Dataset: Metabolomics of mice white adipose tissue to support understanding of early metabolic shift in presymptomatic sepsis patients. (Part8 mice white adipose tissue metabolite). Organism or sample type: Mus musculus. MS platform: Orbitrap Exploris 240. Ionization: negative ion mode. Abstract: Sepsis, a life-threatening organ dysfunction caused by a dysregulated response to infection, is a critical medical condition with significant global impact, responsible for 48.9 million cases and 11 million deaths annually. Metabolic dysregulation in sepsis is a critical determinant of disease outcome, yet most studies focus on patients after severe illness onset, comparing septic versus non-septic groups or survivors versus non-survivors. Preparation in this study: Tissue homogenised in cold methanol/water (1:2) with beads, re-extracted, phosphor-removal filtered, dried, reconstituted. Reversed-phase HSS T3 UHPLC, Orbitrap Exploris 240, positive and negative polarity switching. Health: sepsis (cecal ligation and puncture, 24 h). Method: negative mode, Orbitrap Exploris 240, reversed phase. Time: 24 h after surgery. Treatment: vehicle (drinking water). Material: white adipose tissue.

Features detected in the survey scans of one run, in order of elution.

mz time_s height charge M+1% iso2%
130.936 432 4.5e4 - - -
347.194 432 4.0e4 - - -
223.902 432 3.8e4 - - -
134.895 432 3.8e4 - - -
133.907 432 5.3e4 - - -
173.082 434 1.2e5 - - -
102.934 434 5.0e4 - - -
375.166 434 3.5e4 - - -
183.005 434 1.5e5 - - -
121.029 434 8.1e4 - - -
167.108 434 7.4e4 - - -
261.134 434 5.9e4 - - -
294.982 434 5.4e4 - - -
175.098 434 3.9e4 - - -
230.986 434 3.2e4 - - -
185.082 435 1.8e5 - - -
360.239 435 5.3e4 - - -
271.119 435 3.2e4 - - -
243.124 436 1.6e5 1 9 -
249.032 436 1.1e5 - - -
390.240 436 9.5e4 1 31 -
305.012 436 3.5e4 - - -
299.935 436 1.5e5 - - -
301.931 436 6.0e4 - - -
410.896 436 3.6e4 - - -
125.097 437 2.1e5 - - -
209.079 437 7.8e4 - - -
299.096 437 5.7e4 - - -
332.020 437 5.1e4 - - -
215.129 437 3.5e4 - - -
339.956 438 1.2e5 - - -
224.027 438 1.2e5 - - -
225.025 438 9.0e4 - - -
225.008 438 8.6e4 - - -
287.023 438 7.1e4 - - -
355.010 438 4.7e4 - - -
242.038 438 4.5e4 - - -
287.044 438 3.8e4 - - -
329.927 438 3.6e4 - - -
255.124 438 3.5e4 - - -
